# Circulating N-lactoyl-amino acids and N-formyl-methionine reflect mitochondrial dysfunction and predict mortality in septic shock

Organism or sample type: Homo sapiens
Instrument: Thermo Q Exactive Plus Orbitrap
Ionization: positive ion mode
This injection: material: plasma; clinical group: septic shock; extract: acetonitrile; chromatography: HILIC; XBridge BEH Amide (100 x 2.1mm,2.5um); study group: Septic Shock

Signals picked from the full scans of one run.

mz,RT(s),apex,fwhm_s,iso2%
377.028,354,5.7e5,6,-
775.019,354,5.5e5,6,-
605.099,354,5.3e5,6,-
622.996,354,5.1e5,6,-
552.971,354,4.9e5,3,-
359.091,354,4.9e5,6,-
929.066,354,4.6e5,6,-
871.026,354,4.4e5,6,-
828.001,354,3.9e5,7,-
253.015,354,3.9e5,6,-
541.034,354,3.8e5,6,-
593.973,354,3.8e5,8,-
511.970,354,3.1e5,7,-
566.974,354,2.9e5,5,-
255.986,354,2.8e5,22,-
648.977,354,2.6e5,5,-
798.981,354,2.3e5,5,-
730.979,354,2.2e5,5,-
688.958,354,1.7e5,11,-
540.991,355,7.3e5,6,-
499.989,355,6.9e5,6,-
687.103,355,6.9e5,5,-
500.991,355,6.6e5,15,-
716.977,355,3.9e5,5,-
634.974,355,3.5e5,7,-
446.049,356,7.7e5,7,-
528.053,356,6.0e5,7,-
304.026,356,4.0e5,8,-
486.488,356,3.4e5,17,-
436.012,356,3.0e5,32,-
470.011,356,3.0e5,6,-
105.000,356,2.9e5,14,-
442.950,356,2.4e5,32,-
364.046,357,1.2e6,7,-
481.035,357,8.7e5,7,-
110.071,357,8.7e5,9,-
232.017,357,6.3e5,6,-
610.055,357,4.8e5,8,-
396.022,357,4.3e5,5,-
478.025,357,3.5e5,8,-
253.999,357,3.1e5,6,-
669.002,357,3.0e5,6,-
727.043,357,2.6e5,7,-
745.623,357,2.2e5,34,-
175.006,357,2.0e5,6,-
111.055,357,1.5e5,13,-
314.020,358,1.1e6,7,-
109.060,358,1.1e6,7,-
399.033,358,1.0e6,7,-
563.038,358,7.6e5,7,-
340.991,358,6.7e5,6,-
257.009,358,5.1e5,7,-
645.041,358,5.1e5,5,-
580.972,358,5.0e5,15,-
197.065,358,4.4e5,5,-
422.994,358,4.0e5,7,-
504.997,358,3.7e5,6,-
587.000,358,3.6e5,5,-
175.083,358,3.5e5,6,-
217.155,358,3.3e5,7,-
263.137,358,2.8e5,5,-
751.006,358,2.4e5,6,-
679.516,358,1.8e5,6,-
341.031,360,7.0e5,9,-
133.061,360,6.8e5,6,-
259.027,360,6.2e5,7,-
241.154,360,4.5e5,7,-
932.445,360,3.9e5,10,-
423.034,360,3.8e5,6,-
587.039,360,2.5e5,6,-
290.159,360,2.5e5,8,-
920.965,360,2.2e5,16,-
603.985,360,1.9e5,6,-
155.043,361,7.3e5,7,-
109.026,361,5.9e5,6,-
414.108,361,5.5e5,5,-
280.091,361,5.2e5,6,-
269.142,361,3.3e5,20,-
184.073,361,2.1e5,5,-
505.036,361,2.0e5,9,-
283.028,362,2.6e5,5,-
403.019,362,2.4e5,5,-
281.009,362,1.7e5,6,-
90.977,363,8.3e5,38,-
261.046,363,7.8e5,5,-
128.949,363,7.5e5,18,-
321.017,363,7.5e5,6,-
239.064,363,6.5e5,5,-
217.082,363,5.7e5,5,-
105.005,363,5.2e5,6,-
862.421,363,2.7e5,20,-
268.966,363,2.3e5,21,-
260.996,363,1.5e5,5,-
505.982,363,1.3e5,11,-
130.958,364,7.8e5,39,-
104.957,364,4.8e5,21,-
105.003,364,3.2e5,23,-
564.909,364,2.7e5,23,-
616.414,364,1.9e5,9,-
192.024,365,7.3e5,6,-
170.092,365,5.6e5,7,-
214.006,365,5.5e5,6,-
176.103,365,4.3e5,5,-
148.060,365,3.9e5,5,-
331.111,365,3.3e5,5,-
545.889,365,2.9e5,14,-
353.093,365,2.7e5,5,-
548.079,365,1.6e5,5,-
118.123,365,1.5e5,8,-
220.067,367,1.1e6,6,-
198.085,367,1.1e6,6,-
168.946,367,1.0e6,14,-
750.896,367,8.1e5,22,-
779.917,367,8.0e5,13,-
656.913,367,6.6e5,23,-
586.891,367,6.6e5,18,-
438.916,367,6.0e5,26,-
574.910,367,5.2e5,17,-
302.070,367,4.4e5,7,-
504.887,367,4.2e5,20,-
384.072,367,4.1e5,6,-
356.913,367,3.9e5,10,-
159.076,367,3.9e5,5,-
791.897,367,3.8e5,15,-
226.976,367,3.4e5,36,-
294.938,367,2.7e5,24,-
751.399,367,2.4e5,8,-
451.905,367,2.4e5,18,-
378.921,367,2.0e5,21,-
705.956,367,1.8e5,10,-
481.915,367,1.6e5,10,-
318.900,367,1.6e5,10,-
856.861,367,1.5e5,7,-
832.899,368,8.9e5,21,-
820.919,368,5.9e5,23,-
492.907,368,4.9e5,20,-
346.121,368,4.7e5,5,-
428.124,368,4.0e5,6,-
627.892,368,3.4e5,10,-
123.042,368,3.3e5,6,-
460.924,368,3.1e5,25,-
844.880,368,2.7e5,10,-
542.927,368,2.6e5,30,-
762.878,368,2.1e5,13,-
657.415,368,2.0e5,6,-
106.971,368,1.9e5,14,-
668.893,369,8.6e5,16,-
645.434,369,4.1e5,22,-
292.976,369,3.0e5,17,-
212.972,369,2.9e5,36,-
624.929,369,2.3e5,25,-
926.883,369,2.2e5,7,-
938.864,369,2.1e5,6,-
482.906,369,1.9e5,20,-
123.003,369,1.8e5,20,-
815.859,369,1.7e5,8,-
128.905,369,1.7e5,22,-
774.856,369,1.6e5,9,-
128.958,370,8.5e5,37,-
674.455,370,7.7e5,10,-
861.921,370,6.3e5,21,-
228.992,370,5.7e5,38,-
902.921,370,5.5e5,11,-
873.900,370,3.3e5,20,-
996.904,370,2.9e5,13,-
463.886,370,2.4e5,9,-
169.980,370,2.4e5,20,-
598.870,370,1.7e5,8,-
956.405,370,1.7e5,14,-
510.936,370,1.6e5,9,-
564.932,370,1.5e5,9,-
211.960,370,1.3e5,10,-
128.969,370,1.2e5,20,-
704.953,371,8.7e5,22,-
592.452,371,7.1e5,17,-
518.966,371,6.6e5,25,-
645.936,371,6.5e5,15,-
615.912,371,6.2e5,20,-
187.007,371,6.0e5,26,-
105.004,371,5.1e5,13,-
481.930,371,4.6e5,24,-
709.894,371,4.5e5,15,-
810.916,371,3.9e5,29,-
269.048,371,3.8e5,9,-
128.960,371,3.8e5,33,-
727.437,371,3.6e5,17,-
973.445,371,3.2e5,10,-
522.430,371,3.2e5,21,-
481.429,371,2.8e5,20,-
439.925,371,2.8e5,18,-
780.419,371,2.7e5,10,-
415.958,371,2.6e5,29,-
510.951,371,2.5e5,24,-
814.999,371,2.3e5,10,-
903.423,371,2.2e5,8,-
474.000,371,2.2e5,20,-
551.951,371,2.1e5,13,-
985.427,371,2.1e5,11,-
680.874,371,2.0e5,16,-
932.946,371,1.8e5,7,-
93.666,371,1.5e5,8,-
104.998,372,7.8e5,13,-
756.458,372,5.9e5,8,-
943.923,372,5.4e5,17,-
867.482,372,4.5e5,9,-
914.902,372,4.4e5,21,-
728.914,372,4.3e5,20,-
604.433,372,3.6e5,10,-
698.416,372,2.7e5,9,-
821.419,372,2.1e5,15,-
560.981,372,2.1e5,8,-
706.933,372,1.8e5,9,-
767.937,373,1.2e6,22,-
703.475,373,1.0e6,13,-
855.000,373,7.6e5,7,-
826.481,373,7.5e5,9,-
738.916,373,6.8e5,20,-
797.459,373,6.5e5,9,-
602.922,373,5.2e5,15,-
686.436,373,5.1e5,16,-
809.439,373,5.0e5,7,-
351.019,373,4.8e5,9,-
105.029,373,4.3e5,34,-
104.999,373,4.2e5,10,-
469.448,373,4.0e5,31,-
955.902,373,3.3e5,17,-
187.009,373,2.9e5,24,-
766.928,373,2.7e5,9,-
317.924,373,1.7e5,17,-
367.979,373,1.4e5,9,-
77.969,373,1.3e5,12,-
603.931,375,1.2e6,23,-
744.477,375,1.2e6,7,-
849.940,375,1.2e6,14,-
662.475,375,1.2e6,10,-
485.986,375,1.1e6,10,-
919.963,375,1.1e6,8,-
621.473,375,1.1e6,13,-
907.982,375,1.0e6,8,-
660.963,375,9.2e5,32,-
960.964,375,9.1e5,8,-
75.444,375,9.1e5,5,-
128.949,375,8.6e5,23,-
551.451,375,8.4e5,21,-
732.497,375,8.2e5,8,-
785.479,375,8.2e5,7,-
802.017,375,8.0e5,8,-
786.953,375,7.9e5,14,-
715.457,375,7.8e5,22,-
533.909,375,7.6e5,20,-
510.449,375,7.2e5,14,-
633.453,375,6.8e5,14,-
520.919,375,6.6e5,18,-
697.914,375,6.5e5,20,-
896.002,375,6.5e5,8,-
78.107,375,6.5e5,9,-
814.499,375,6.4e5,6,-
937.002,375,6.2e5,7,-
433.035,375,5.4e5,18,-
989.984,375,5.3e5,6,-
879.461,375,5.1e5,7,-
742.966,375,5.1e5,16,-
978.004,375,4.8e5,5,-
84.556,375,4.7e5,8,-
920.464,375,4.7e5,7,-
884.021,375,4.5e5,9,-
515.047,375,4.4e5,9,-
761.518,375,4.1e5,6,-
87.218,375,3.9e5,9,-
855.500,375,3.8e5,6,-
949.483,375,3.7e5,7,-
269.026,375,3.6e5,9,-
251.983,375,3.5e5,14,-
251.952,375,3.3e5,24,-
563.430,375,3.2e5,8,-
891.443,375,3.1e5,22,-
684.925,375,3.0e5,22,-
950.961,375,2.8e5,37,-
96.329,375,2.8e5,8,-
966.023,375,2.7e5,8,-
679.514,375,2.7e5,9,-
961.466,375,2.7e5,32,-
868.955,375,2.5e5,28,-
518.014,375,2.3e5,7,-
253.974,375,2.1e5,10,-
108.249,375,2.0e5,11,-
71.657,375,1.8e5,17,-
80.769,375,1.6e5,9,-
966.525,375,1.6e5,6,-
73.551,375,1.5e5,7,-
129.003,375,1.1e5,9,-
498.468,376,1.1e6,10,-
720.014,376,8.9e5,8,-
931.942,376,7.7e5,10,-
87.977,376,7.3e5,39,-
773.498,376,7.3e5,7,-
638.011,376,6.9e5,7,-
838.462,376,6.5e5,10,-
350.984,376,5.3e5,11,-
646.911,376,4.6e5,22,-
850.441,376,4.2e5,26,-
768.439,376,3.7e5,14,-
984.924,376,3.7e5,16,-
802.518,376,3.5e5,9,-
278.944,376,3.4e5,21,-
720.516,376,3.0e5,7,-
575.976,376,2.5e5,5,-
694.986,376,1.8e5,13,-
788.934,376,1.8e5,20,-
75.556,376,1.7e5,7,-
575.412,376,1.6e5,18,-
187.023,376,1.6e5,18,-
745.655,376,1.5e5,11,-
974.921,376,1.5e5,11,-
582.994,377,7.3e5,5,-
664.998,377,7.0e5,6,-
104.957,377,5.0e5,14,-
104.980,377,4.6e5,7,-
747.000,377,3.9e5,7,-
360.946,377,3.2e5,13,-
688.958,377,3.1e5,8,-
843.520,377,2.7e5,13,-
524.952,377,2.7e5,21,-
128.937,377,1.3e5,12,-
128.957,378,8.0e5,33,-
585.011,378,7.1e5,5,-
791.027,378,6.6e5,5,-
225.034,378,6.3e5,6,-
147.022,378,5.0e5,9,-
606.955,378,3.6e5,5,-
553.974,378,3.4e5,5,-
770.960,378,3.2e5,7,-
733.989,378,2.9e5,5,-
285.055,378,2.8e5,5,-
441.034,379,1.2e6,5,-
568.980,379,5.9e5,5,-
717.054,379,4.0e5,5,-
674.943,379,1.9e5,5,-
779.028,379,1.8e5,5,-
486.977,380,1.1e6,6,18
192.074,380,1.1e6,4,-
274.910,380,1.1e6,10,-
443.013,380,1.0e6,5,-
286.101,380,6.7e5,5,-
244.079,380,6.4e5,5,-
673.091,380,6.4e5,5,-
140.068,380,6.1e5,6,-
651.108,380,5.2e5,5,-
695.072,380,4.6e5,5,-
422.885,380,4.1e5,7,-
739.036,380,3.9e5,5,-
318.900,380,3.8e5,11,-
548.977,380,3.4e5,5,-
209.073,380,3.4e5,4,-
570.959,380,3.2e5,4,-
526.969,380,2.7e5,6,-
136.048,380,2.6e5,4,-
629.127,380,2.6e5,4,-
400.903,380,2.5e5,14,-
296.918,380,2.4e5,8,-
205.068,380,2.3e5,4,-
592.940,380,2.0e5,5,-
446.846,380,1.8e5,8,-
654.940,380,1.8e5,4,-
208.938,380,1.5e5,7,-
676.922,380,1.4e5,4,-
375.005,380,1.4e5,4,-
200.175,380,1.4e5,5,-
396.987,380,1.1e5,5,-
212.936,380,9.5e4,5,-
698.905,380,9.5e4,5,-
106.971,380,8.5e4,6,-
247.004,380,8.2e4,5,-
528.849,380,7.9e4,6,-
98.060,380,7.7e4,19,-
169.058,382,1.2e6,6,-
264.119,382,9.8e5,17,-
376.142,382,4.7e5,10,-
340.882,382,3.5e5,12,-
288.119,382,3.2e5,6,-
165.051,382,1.9e5,11,-
380.874,382,1.7e5,10,-
112.087,382,1.3e5,8,-
217.155,382,1.2e5,8,-
161.137,382,1.1e5,7,-
252.928,382,1.1e5,5,-
380.900,382,1.0e5,7,-
261.144,382,9.6e4,4,-
379.149,382,8.2e4,11,-
464.882,382,7.1e4,7,-
222.079,383,6.6e4,5,-
257.074,385,2.8e5,10,-
146.118,385,2.5e5,14,-
264.090,385,1.8e5,8,-
402.882,385,1.5e5,10,-
157.074,385,1.4e5,9,-
148.097,385,1.3e5,13,-
359.124,385,1.3e5,8,-
279.056,385,1.3e5,10,-
246.079,385,1.3e5,11,-
